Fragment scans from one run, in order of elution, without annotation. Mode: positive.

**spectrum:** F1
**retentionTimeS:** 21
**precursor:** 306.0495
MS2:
110.0744 (11)
121.0294 (12)
134.9942 (11)
140.0010 (100)
141.0030 (11)
152.0060 (10)
152.0261 (12)
153.0056 (14)
158.0120 (48)
160.0446 (22)
161.0308 (11)
171.0031 (10)
176.0233 (100)
184.0423 (13)
194.0327 (23)
200.0211 (15)
202.0524 (10)
218.0363 (11)
//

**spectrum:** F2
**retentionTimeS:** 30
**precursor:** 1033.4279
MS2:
126.0541 (24)
138.0534 (11)
186.0761 (43)
189.1230 (28)
204.0868 (100)
270.1455 (30)
274.0920 (95)
275.0958 (12)
288.1565 (17)
292.1035 (55)
366.1381 (73)
367.1428 (15)
377.2024 (61)
378.2045 (16)
495.1810 (47)
580.2791 (12)
657.2350 (41)
1033.4169 (14)
//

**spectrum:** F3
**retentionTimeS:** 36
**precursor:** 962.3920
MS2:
126.0539 (24)
138.0544 (15)
144.0662 (13)
167.0332 (12)
168.0652 (19)
186.0764 (51)
189.0877 (19)
204.0865 (100)
274.0919 (93)
275.0963 (12)
292.1019 (50)
306.1664 (28)
366.1370 (50)
495.1807 (32)
496.1797 (10)
509.2472 (14)
657.2331 (29)
671.2937 (13)
//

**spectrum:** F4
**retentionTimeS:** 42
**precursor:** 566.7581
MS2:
121.0294 (28)
126.0543 (30)
138.0534 (25)
144.0658 (59)
158.0912 (19)
167.0338 (21)
173.1266 (21)
179.0323 (22)
186.0744 (24)
187.1465 (41)
196.0640 (21)
197.0455 (31)
204.0882 (31)
215.0519 (26)
261.1465 (18)
274.0900 (30)
310.1782 (18)
476.2813 (100)
//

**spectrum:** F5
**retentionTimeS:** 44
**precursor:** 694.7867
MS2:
121.0281 (22)
126.0536 (38)
144.0665 (21)
151.0385 (21)
167.0344 (56)
179.0323 (21)
186.0768 (30)
196.0606 (22)
197.0438 (28)
199.1095 (21)
204.0876 (45)
217.1182 (65)
232.0827 (22)
274.0907 (100)
310.1387 (29)
480.2077 (34)
498.2198 (28)
516.2329 (23)
//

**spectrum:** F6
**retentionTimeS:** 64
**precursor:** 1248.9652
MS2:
126.0494 (10)
138.0578 (15)
144.0665 (15)
186.0718 (11)
204.0861 (100)
205.0949 (15)
206.0898 (8)
231.8967 (9)
301.1217 (8)
365.1446 (8)
366.1327 (20)
407.1809 (7)
410.1801 (7)
513.4656 (9)
528.1076 (8)
874.3384 (9)
1023.8369 (8)
1053.9585 (8)
//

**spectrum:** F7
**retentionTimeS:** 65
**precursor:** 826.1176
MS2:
146.0558 (4)
186.0784 (4)
188.0700 (34)
189.0726 (6)
199.1133 (3)
205.0952 (27)
206.1047 (4)
408.1097 (3)
433.0060 (4)
439.4402 (3)
475.9133 (3)
496.6702 (3)
540.0040 (6)
595.2407 (3)
621.9341 (8)
622.0270 (100)
623.0278 (13)
624.0302 (5)
//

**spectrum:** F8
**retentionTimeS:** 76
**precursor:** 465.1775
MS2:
98.0925 (6)
144.0688 (6)
146.0598 (32)
147.0634 (12)
150.0536 (7)
170.0656 (6)
177.0976 (7)
184.0566 (6)
187.9047 (6)
188.0706 (100)
189.0759 (9)
198.0565 (7)
201.1230 (6)
271.1357 (7)
307.9993 (6)
313.0983 (7)
352.0635 (6)
391.1915 (6)
//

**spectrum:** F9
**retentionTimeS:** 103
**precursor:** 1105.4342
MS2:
126.0556 (23)
138.0540 (30)
144.0640 (11)
168.0685 (11)
186.0762 (51)
204.0871 (100)
205.0918 (14)
247.1101 (13)
274.0918 (41)
292.1017 (39)
316.1331 (25)
366.1384 (67)
449.2058 (40)
450.2099 (11)
495.1811 (22)
496.1772 (14)
657.2328 (34)
1105.4236 (15)
//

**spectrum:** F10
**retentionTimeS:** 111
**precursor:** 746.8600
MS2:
116.0716 (9)
126.0542 (10)
138.0549 (16)
144.0639 (8)
167.0340 (11)
168.0666 (18)
169.1322 (10)
186.0729 (17)
197.1304 (14)
204.0861 (22)
213.1228 (100)
214.1242 (24)
274.0917 (24)
292.1026 (8)
296.1961 (21)
508.2670 (9)
525.3007 (8)
624.3732 (20)
//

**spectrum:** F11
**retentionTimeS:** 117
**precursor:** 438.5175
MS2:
106.0652 (4)
119.0484 (9)
129.1378 (5)
146.1652 (4)
147.0444 (93)
148.0471 (10)
160.0427 (14)
163.1071 (5)
203.1198 (7)
204.1016 (100)
205.1057 (7)
218.1154 (5)
221.1310 (11)
274.1922 (8)
275.1747 (31)
276.1794 (5)
292.2008 (46)
293.2075 (8)
//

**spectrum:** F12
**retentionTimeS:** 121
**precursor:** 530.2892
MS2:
116.0713 (16)
120.0804 (19)
121.0834 (18)
126.0202 (20)
143.1168 (15)
155.0825 (31)
169.0979 (24)
199.0716 (14)
213.1237 (100)
217.1326 (44)
229.1552 (20)
245.1279 (45)
263.1371 (20)
268.1617 (18)
316.1649 (29)
353.2498 (16)
383.2321 (15)
460.2511 (19)
//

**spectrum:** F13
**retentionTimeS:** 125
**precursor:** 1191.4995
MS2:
337.2514 (10)
462.2669 (100)
463.2693 (27)
464.2674 (8)
480.2766 (60)
481.2797 (19)
482.2768 (5)
498.2880 (53)
499.2903 (14)
500.2879 (5)
516.2977 (14)
517.3003 (4)
1013.5771 (11)
1014.5810 (6)
1031.5875 (11)
1032.5872 (7)
1111.5421 (10)
1112.5463 (5)
//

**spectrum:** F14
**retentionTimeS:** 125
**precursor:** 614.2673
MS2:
126.0214 (8)
159.1164 (4)
199.1478 (3)
208.0633 (10)
209.1322 (5)
213.1643 (4)
227.1432 (8)
227.1786 (4)
241.1928 (3)
319.2409 (10)
337.2520 (38)
338.2543 (9)
462.2664 (100)
463.2685 (29)
464.2670 (7)
480.2759 (13)
481.2791 (4)
498.2856 (5)
//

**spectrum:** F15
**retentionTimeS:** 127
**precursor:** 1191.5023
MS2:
337.2513 (15)
338.2565 (4)
462.2659 (100)
463.2695 (30)
464.2673 (9)
480.2759 (71)
481.2786 (22)
482.2772 (5)
498.2876 (51)
499.2918 (20)
500.2885 (4)
516.2959 (12)
1013.5764 (14)
1014.5778 (6)
1031.5898 (13)
1032.5903 (8)
1033.5886 (4)
1111.5480 (8)
//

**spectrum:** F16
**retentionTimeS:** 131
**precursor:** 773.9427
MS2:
126.0222 (78)
208.0630 (15)
319.2391 (13)
335.2364 (21)
337.2513 (40)
338.2577 (12)
353.2457 (10)
355.2626 (31)
460.2515 (20)
462.2660 (98)
463.2718 (32)
478.2606 (23)
479.2644 (12)
480.2755 (100)
481.2781 (38)
482.2752 (13)
496.2719 (27)
498.2853 (17)
//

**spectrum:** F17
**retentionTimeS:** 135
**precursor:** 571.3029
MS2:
126.0212 (28)
159.1195 (17)
213.1582 (24)
253.1909 (16)
267.1760 (15)
344.1868 (17)
500.2897 (18)
516.1779 (18)
518.1950 (18)
534.1958 (24)
535.2015 (15)
536.1946 (22)
536.2388 (16)
553.2105 (15)
554.2442 (100)
555.2444 (47)
569.2874 (25)
571.3047 (24)
//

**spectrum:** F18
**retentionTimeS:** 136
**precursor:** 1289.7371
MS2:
337.2527 (14)
462.2674 (100)
463.2702 (34)
464.2704 (9)
480.2764 (67)
481.2804 (23)
482.2810 (5)
498.2873 (64)
499.2902 (22)
500.2891 (4)
516.2975 (38)
517.3033 (10)
518.2991 (4)
1013.5796 (5)
1031.5865 (36)
1032.5914 (26)
1033.5847 (13)
1034.5902 (7)
//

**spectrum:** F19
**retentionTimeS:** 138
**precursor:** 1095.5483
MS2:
126.0589 (6)
136.0784 (5)
337.2504 (16)
462.2669 (100)
463.2678 (31)
464.2794 (23)
465.2705 (6)
480.2782 (62)
481.2805 (21)
482.2821 (7)
498.2844 (20)
499.2905 (9)
516.2968 (18)
517.3019 (9)
518.3174 (7)
520.3193 (6)
554.2447 (6)
997.5976 (6)
//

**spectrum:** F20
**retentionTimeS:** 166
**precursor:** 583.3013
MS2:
104.1049 (3)
106.0769 (3)
146.0630 (3)
161.1332 (4)
176.1041 (4)
178.1194 (3)
184.0726 (12)
188.1059 (3)
190.1233 (3)
218.1535 (100)
219.1558 (12)
221.1555 (3)
331.1858 (3)
391.2351 (5)
558.0140 (7)
564.1994 (7)
566.1522 (4)
567.2695 (4)
//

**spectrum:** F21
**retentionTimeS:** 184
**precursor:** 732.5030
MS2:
184.0737 (11)
282.2795 (20)
283.2814 (4)
300.2899 (22)
301.2925 (6)
318.3002 (100)
319.3040 (21)
320.3053 (3)
//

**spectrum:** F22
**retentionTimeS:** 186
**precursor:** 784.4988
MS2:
85.0286 (10)
104.1021 (2)
109.1009 (4)
121.0990 (3)
184.0734 (35)
185.0762 (5)
191.1821 (3)
311.2215 (13)
312.2221 (4)
313.2256 (3)
368.2790 (4)
370.2941 (100)
371.2983 (32)
372.3061 (3)
437.1890 (7)
438.1967 (2)
468.3022 (3)
//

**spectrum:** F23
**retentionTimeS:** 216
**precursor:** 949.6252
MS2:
104.1071 (35)
104.1293 (6)
105.1084 (5)
146.9859 (5)
184.0746 (39)
258.1129 (8)
313.2714 (6)
459.2512 (37)
460.2542 (13)
478.3304 (5)
479.3293 (4)
496.2448 (6)
496.3380 (100)
497.3400 (28)
498.3448 (6)
518.3187 (51)
519.3207 (17)
520.3261 (5)
//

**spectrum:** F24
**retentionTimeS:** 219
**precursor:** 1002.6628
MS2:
104.1065 (43)
105.1080 (3)
184.0733 (32)
185.0760 (3)
459.2476 (26)
460.2487 (8)
478.3297 (8)
479.3308 (3)
496.3386 (100)
497.3415 (32)
498.3432 (6)
510.3521 (4)
518.3203 (76)
519.3235 (23)
520.3266 (5)
991.6709 (14)
992.6715 (9)
993.6691 (2)
//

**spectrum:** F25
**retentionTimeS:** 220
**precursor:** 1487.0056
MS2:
104.1059 (11)
184.0733 (13)
459.2457 (3)
478.3284 (4)
496.3397 (100)
497.3420 (29)
498.3047 (2)
498.3466 (7)
510.3494 (2)
518.3198 (7)
519.3265 (3)
599.4438 (4)
991.6675 (30)
992.6774 (16)
993.6769 (7)
994.6334 (2)
1013.6580 (6)
1486.9983 (2)
//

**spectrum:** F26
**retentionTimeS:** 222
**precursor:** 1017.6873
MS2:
86.0948 (4)
104.1072 (17)
105.1119 (2)
184.0738 (100)
185.0771 (7)
459.2457 (7)
460.2518 (4)
478.3251 (4)
496.3395 (45)
497.3429 (14)
498.3428 (2)
518.3192 (16)
519.3227 (7)
522.3552 (30)
523.3555 (11)
544.3383 (3)
1017.6848 (10)
//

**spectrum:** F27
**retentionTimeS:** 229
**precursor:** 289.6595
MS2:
98.9846 (16)
104.1074 (54)
124.9991 (35)
136.9324 (20)
162.9488 (25)
184.0740 (100)
190.9601 (49)
196.9356 (18)
198.9676 (28)
214.9383 (33)
216.9777 (34)
228.9800 (16)
231.9265 (24)
240.1001 (17)
246.9879 (14)
256.0124 (17)
258.0082 (17)
274.0109 (19)
//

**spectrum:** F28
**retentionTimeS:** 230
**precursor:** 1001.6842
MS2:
86.0970 (3)
104.1063 (32)
105.1075 (3)
184.0737 (42)
185.0762 (4)
240.0976 (5)
258.1073 (3)
480.3447 (100)
481.3473 (27)
482.3538 (13)
502.3245 (6)
504.3432 (6)
519.3209 (3)
522.3544 (97)
523.3572 (30)
524.3629 (6)
544.3390 (8)
1001.6860 (15)
//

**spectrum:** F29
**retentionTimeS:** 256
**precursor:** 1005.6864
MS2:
104.1073 (14)
184.0736 (59)
186.0777 (3)
341.3077 (3)
465.2343 (2)
482.3254 (3)
506.3634 (5)
507.3622 (2)
522.3542 (2)
524.3696 (100)
525.2970 (2)
525.3732 (25)
526.2844 (5)
526.3786 (8)
546.3544 (3)
//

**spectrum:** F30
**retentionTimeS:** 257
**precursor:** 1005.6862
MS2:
104.1064 (12)
184.0733 (47)
185.0759 (4)
258.1133 (3)
341.3020 (3)
342.3102 (2)
487.2737 (4)
506.3613 (10)
524.3702 (100)
525.3739 (31)
526.3814 (6)
546.2924 (3)
546.3474 (5)
//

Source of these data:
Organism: Mus musculus
Instrument: impact
Material: feces
Genotype: ApoE knockout
Project: ApoE-Knockout Mice Hypoxia Antibiotics
